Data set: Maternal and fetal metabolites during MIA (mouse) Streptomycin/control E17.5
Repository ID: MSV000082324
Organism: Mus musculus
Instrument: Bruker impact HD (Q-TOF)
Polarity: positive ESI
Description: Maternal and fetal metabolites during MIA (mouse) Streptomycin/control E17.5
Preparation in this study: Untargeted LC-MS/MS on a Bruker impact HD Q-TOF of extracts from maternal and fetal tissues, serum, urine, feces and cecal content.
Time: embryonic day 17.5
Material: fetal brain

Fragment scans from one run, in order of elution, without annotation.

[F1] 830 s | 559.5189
87.0434/0.04
149.0693/0.01
158.9654/0.02
203.1301/0.03
216.9342/0.02
226.9586/0.02
243.9423/0.01
296.1615/0.02
388.9912/0.01
389.0208/0.01
469.3475/0.02
515.3344/0.03
518.9958/0.01
556.3911/0.02
557.3082/0.01
557.3972/0.02
557.5148/0.02
559.5164/1.00

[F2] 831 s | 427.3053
90.9746/0.08
155.0267/0.04
157.1011/0.04
158.9733/0.05
162.9946/0.04
174.9899/0.04
184.8967/0.09
222.9798/0.05
223.1668/0.05
226.9230/0.04
226.9607/0.05
258.8938/0.09
357.2675/0.04
359.1807/0.05
386.7616/0.04
425.2912/0.08
425.7341/0.04
427.3045/1.00

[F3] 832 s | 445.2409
90.9761/0.04
153.0947/0.03
158.9668/0.04
175.0364/0.02
247.1375/0.03
275.8833/0.03
308.8245/0.04
317.8431/0.03
399.1888/0.03
399.2387/0.03
400.1720/0.04
400.2484/0.03
422.0905/0.03
443.2075/0.03
443.3304/0.10
445.2408/1.00

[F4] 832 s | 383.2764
87.0441/0.15
90.9846/0.07
99.0695/0.07
162.0207/0.09
167.8931/0.10
187.0958/0.11
216.9232/0.10
237.1403/0.08
252.1175/0.08
255.0122/0.11
262.1469/0.08
283.0532/0.09
317.2158/0.10
338.3506/0.08
341.2191/0.09
365.2997/0.11
381.0091/0.07
383.2759/1.00

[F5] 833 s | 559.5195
87.0451/0.06
101.0603/0.02
102.0675/0.02
135.8661/0.02
228.0613/0.02
242.2776/0.02
293.2106/0.03
417.3304/0.02
453.0665/0.02
460.9804/0.02
469.3412/0.02
513.4717/0.02
515.2809/0.02
515.3171/0.04
543.3022/0.02
556.3557/0.02
557.3582/0.03
559.5172/1.00

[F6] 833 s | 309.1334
82.9467/0.24
90.9767/0.05
125.1257/0.13
182.8937/0.07
209.1182/0.07
265.1440/0.10
307.0906/0.08
307.1480/0.08
309.1311/1.00

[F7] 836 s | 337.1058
135.0012/0.06
167.9172/0.07
207.1455/0.06
227.9747/0.06
255.1339/0.06
269.8733/0.08
269.9924/0.05
279.2244/0.04
281.1171/0.09
294.1877/0.06
295.3226/0.06
303.3131/0.12
320.2635/0.05
332.1635/0.06
335.1817/0.04
335.3082/0.05
337.1066/1.00

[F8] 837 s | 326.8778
80.9486/0.36
90.9776/0.62
116.9666/0.31
135.0023/0.20
158.9655/1.00
219.9089/0.24
230.8783/0.21
235.9189/0.28
238.8800/0.47
239.8826/0.21
244.8809/0.24
259.1475/0.36
261.8995/0.93
263.8862/0.62
265.8923/0.27
269.1363/0.20
282.9007/0.28
282.9746/0.20

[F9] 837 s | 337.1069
159.0434/0.06
193.0855/0.12
196.9009/0.10
210.0332/0.08
234.1084/0.08
269.9973/0.13
270.9752/0.06
280.9339/0.11
319.2562/0.19
335.1381/0.06
335.1654/0.07
335.1990/0.08
335.2257/0.08
337.1077/1.00

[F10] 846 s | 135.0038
116.9728/0.14
135.0043/1.00

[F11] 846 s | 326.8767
90.9766/0.88
115.9593/0.39
135.0024/0.17
158.9639/1.00
186.2260/0.22
190.0445/0.17
191.0218/0.27
234.8893/0.19
240.8923/0.25
243.9373/0.17
251.9062/0.29
261.8942/0.65
279.9100/0.32
280.9023/0.20
281.9102/0.29
283.1423/0.25
310.2371/0.17
325.1982/0.19

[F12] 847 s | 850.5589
146.9834/0.21
201.0896/0.10
577.5156/0.13
578.5219/0.11
599.4568/0.16
600.5091/0.11
628.6068/0.10
673.5062/0.10
723.4895/0.51
724.4590/0.11
724.5074/0.22
782.5638/1.00
783.5712/0.42
784.5905/0.22
795.5057/0.14
798.4332/0.11
827.0869/0.15
850.5519/0.79

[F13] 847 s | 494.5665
90.9804/0.02
132.9982/0.03
135.0028/0.02
146.9169/0.02
158.9658/0.06
177.8372/0.02
183.2132/0.02
189.1652/0.02
197.1482/0.03
315.0096/0.02
322.1046/0.02
326.8892/0.02
378.8156/0.02
394.9489/0.02
427.9691/0.02
434.2575/0.03
453.4965/0.02
494.5649/1.00

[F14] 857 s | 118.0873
116.9718/0.12
117.0662/0.07
117.9825/0.08
118.0874/1.00
118.1244/0.26

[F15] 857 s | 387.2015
135.0058/0.15
176.0651/0.05
190.8591/0.10
206.8924/0.07
216.9242/0.10
246.9744/0.07
252.8767/0.05
260.9526/0.14
280.8874/0.05
302.8304/0.05
321.9972/0.07
335.2879/0.07
341.1090/0.05
341.2034/0.11
342.2138/0.10
348.9857/0.04
385.2525/0.79
387.2032/1.00

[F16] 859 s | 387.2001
107.9687/0.04
136.0542/0.04
189.0570/0.05
216.9285/0.08
248.9892/0.04
283.9750/0.03
304.9768/0.05
320.0441/0.04
330.0489/0.06
339.2443/0.03
341.2001/0.07
342.1978/0.05
349.1856/0.04
372.9067/0.06
384.7114/0.05
385.2032/0.04
385.2540/0.44
387.1996/1.00

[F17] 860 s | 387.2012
80.9501/0.03
134.9466/0.04
158.9724/0.07
216.8972/0.04
220.8682/0.04
241.1849/0.06
256.9269/0.04
324.2841/0.04
341.1509/0.06
341.1982/0.16
342.1981/0.06
342.7794/0.04
384.6917/0.06
385.0071/0.09
385.2143/0.06
385.2537/0.32
385.2977/0.14
387.2011/1.00

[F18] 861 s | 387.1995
80.9485/0.08
125.0807/0.09
216.9277/0.07
220.9283/0.04
295.1851/0.04
322.1119/0.05
329.1526/0.03
329.8163/0.03
339.3379/0.04
341.1996/0.06
342.1967/0.04
355.2763/0.04
362.0791/0.04
385.1579/0.03
385.1862/0.03
385.2546/0.32
385.3480/0.03
387.2029/1.00

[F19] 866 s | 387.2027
80.9460/0.06
117.9652/0.06
163.0037/0.08
184.8902/0.04
193.0116/0.07
216.9077/0.06
218.9221/0.13
222.8696/0.04
222.9438/0.05
225.0553/0.10
250.9682/0.06
325.2713/0.05
333.1639/0.05
340.9382/0.04
341.1959/0.11
350.9116/0.04
385.2585/0.52
387.2003/1.00

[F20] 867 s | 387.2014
80.9514/0.06
109.1057/0.04
134.9917/0.03
156.1370/0.04
160.9819/0.05
216.9256/0.08
218.9278/0.06
230.9529/0.06
256.2583/0.04
304.9737/0.03
340.8221/0.04
341.1943/0.12
346.1344/0.03
385.0522/0.05
385.1172/0.03
385.2388/0.25
385.2502/0.23
387.1980/1.00

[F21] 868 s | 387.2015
82.0724/0.05
148.9748/0.05
162.9966/0.05
166.9493/0.05
216.9212/0.09
218.8841/0.05
247.1088/0.07
254.0907/0.05
271.1478/0.04
273.0425/0.05
283.1494/0.04
294.0930/0.05
324.2811/0.04
341.1945/0.16
384.3419/0.06
385.2097/0.05
385.2587/0.55
387.2016/1.00

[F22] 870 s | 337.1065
90.9757/0.09
140.9626/0.06
142.8965/0.06
159.1124/0.07
179.0706/0.06
237.1437/0.08
241.1176/0.06
251.1286/0.06
267.0669/0.08
267.1879/0.04
270.9789/0.12
271.9789/0.11
284.8326/0.08
289.0317/0.06
294.9789/0.06
335.3050/0.07
337.1015/1.00

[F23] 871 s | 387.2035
80.9484/0.04
148.0301/0.03
156.1127/0.04
187.0607/0.05
201.0707/0.03
216.9267/0.06
218.9186/0.09
245.1348/0.04
297.9560/0.04
320.8687/0.05
332.8499/0.05
341.1929/0.11
342.0678/0.04
342.1894/0.03
344.1523/0.05
385.2553/0.55
387.1987/1.00

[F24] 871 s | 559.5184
87.0432/0.04
90.9776/0.03
197.1158/0.04
216.9201/0.03
235.1674/0.03
242.2885/0.03
261.1687/0.04
264.1825/0.04
354.2096/0.03
354.9003/0.03
410.0051/0.04
428.7290/0.03
448.9713/0.04
492.9400/0.03
515.3425/0.05
556.5435/0.04
557.0792/0.05
559.5166/1.00

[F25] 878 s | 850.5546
86.0988/0.08
146.9823/0.43
164.9893/0.04
184.0762/0.08
265.2523/0.05
286.9870/0.04
577.5179/0.19
599.5021/0.20
600.5009/0.08
671.4982/0.13
723.4315/0.04
723.4902/0.28
724.4966/0.26
782.5684/1.00
783.5717/0.46
784.5782/0.09
795.4982/0.14
850.5529/0.68

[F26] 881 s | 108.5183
87.0078/0.79
95.9552/0.61
98.0093/1.00
106.0173/0.82

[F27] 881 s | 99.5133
88.0054/0.27
97.0102/1.00
98.0062/0.15

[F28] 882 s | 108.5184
82.0078/0.04
86.0059/0.05
87.0054/1.00
88.0055/0.08
90.9456/0.11
95.0128/0.06
96.0086/0.90
97.0107/0.18
97.0704/0.04
97.9506/0.04
98.0149/0.83
99.0154/0.13
99.9511/0.04
101.0719/0.05
105.0143/0.08
106.0163/0.32

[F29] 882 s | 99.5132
74.9345/0.04
88.0058/0.35
88.0828/0.03
89.0047/0.08
96.0104/0.26
97.0108/1.00
98.0081/0.09

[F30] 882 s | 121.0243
78.9264/0.14
81.9351/0.23
88.0046/1.00
90.9502/0.52
96.9423/0.33
97.0078/0.14
97.9511/0.20
98.9404/0.23
102.0350/0.41
106.0202/0.33
106.0379/0.37
109.0208/0.66
111.9712/0.38
112.0373/0.18
114.9812/0.33
116.9738/0.73
118.0214/0.85

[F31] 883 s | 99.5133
74.9390/0.05
77.9996/0.04
87.0054/0.52
87.1133/0.03
88.0039/0.36
88.0702/0.05
89.0004/0.05
89.9552/0.03
90.9797/0.04
96.0102/0.45
97.0105/1.00
98.0081/0.15

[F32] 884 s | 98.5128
79.0190/0.03
82.0140/0.03
87.0047/0.74
88.0057/0.22
90.0971/0.03
90.9487/0.07
91.9323/0.04
92.9488/0.03
95.0116/0.04
96.0100/1.00
97.0091/0.28

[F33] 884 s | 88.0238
78.0003/0.82
86.0089/1.00
86.5085/0.13

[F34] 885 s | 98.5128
77.0032/0.03
77.9955/0.06
84.0814/0.03
86.0080/0.05
87.0049/1.00
87.0983/0.03
88.0046/0.05
88.0240/0.06
90.9477/0.05
95.0127/0.10
96.0103/0.85
96.9962/0.02
97.0110/0.12

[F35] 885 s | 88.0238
83.7345/0.20
86.0062/1.00
86.5061/0.23

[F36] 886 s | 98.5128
77.9983/0.06
82.9913/0.02
86.0058/0.03
86.0942/0.03
86.9668/0.04
87.0047/0.73
88.0242/0.02
89.9549/0.02
90.0077/0.02
90.9492/0.02
95.0128/0.09
96.0096/1.00
97.0099/0.10

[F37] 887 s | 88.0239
77.0003/0.13
77.9993/0.12
85.9864/0.20
86.0067/1.00

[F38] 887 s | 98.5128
77.9994/0.04
86.0079/0.05
86.9737/0.02
87.0052/0.69
87.1084/0.01
88.0234/0.02
90.9490/0.08
95.0116/0.02
95.9612/0.01
96.0103/1.00
96.1292/0.02
97.0100/0.06

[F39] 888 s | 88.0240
77.9984/0.53
82.9973/0.06
86.0072/1.00

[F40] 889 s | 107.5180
86.0080/1.00
87.0056/0.36
95.0141/0.66
95.9916/0.16
96.0065/0.20

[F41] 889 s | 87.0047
86.0070/1.00
86.0658/0.05
87.0050/0.48

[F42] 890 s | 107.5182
77.0028/0.07
78.0005/0.09
84.0186/0.09
86.0078/1.00
86.9201/0.09
87.0060/0.40
88.9454/0.10
89.9407/0.04
93.0236/0.10
95.0127/1.00
95.9815/0.17
96.0097/0.30
98.0180/0.41
102.0232/0.11

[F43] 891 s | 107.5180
86.0059/0.85
87.0086/0.26
93.0230/0.23
95.0109/1.00
96.0094/0.96
98.0122/0.39
98.0820/0.18
104.0158/0.16

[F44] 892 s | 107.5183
77.0042/0.10
86.0072/1.00
87.0042/0.07
89.0207/0.10
95.0126/0.25
96.0106/0.21
97.9488/0.05
98.0084/0.08
100.9934/0.07
104.0144/0.07

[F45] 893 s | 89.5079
78.0010/0.08
86.0071/0.05
87.0048/1.00
88.0054/0.03

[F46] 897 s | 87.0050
74.9452/0.07
78.0009/0.12
84.9371/0.06
84.9587/0.32
87.0047/1.00

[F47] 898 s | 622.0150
101.9917/0.39
185.9493/0.65
212.9183/0.45
215.9886/0.38
226.9759/0.35
243.9397/0.68
246.9205/0.71
247.9369/0.61
270.0017/0.39
274.9295/0.57
285.9551/0.68
289.9444/0.80
311.9462/1.00
334.9541/0.75
351.9631/0.38
352.9450/0.45
355.9751/0.32
413.9863/0.42

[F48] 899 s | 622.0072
152.9744/0.41
243.9402/0.51
245.9387/1.00
247.9335/0.50
263.9507/0.47
268.9855/0.50
289.9294/0.62
290.9244/0.43
309.9522/0.99
310.0133/0.41
329.9656/0.53
331.9566/0.79
349.9670/0.54
393.9717/0.76
413.9707/0.38
455.9914/0.59
504.8097/0.35
558.0165/0.44

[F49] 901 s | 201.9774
90.9472/0.17
113.9625/0.10
114.9736/0.40
117.0270/0.08
124.9669/0.13
128.9519/0.31
129.9590/0.11
135.9674/0.08
139.0514/0.11
146.9634/0.19
148.9658/0.13
153.9533/0.22
158.9642/1.00
169.9811/0.09
176.9731/0.84
177.0316/0.09
178.9772/0.12
181.9493/0.18
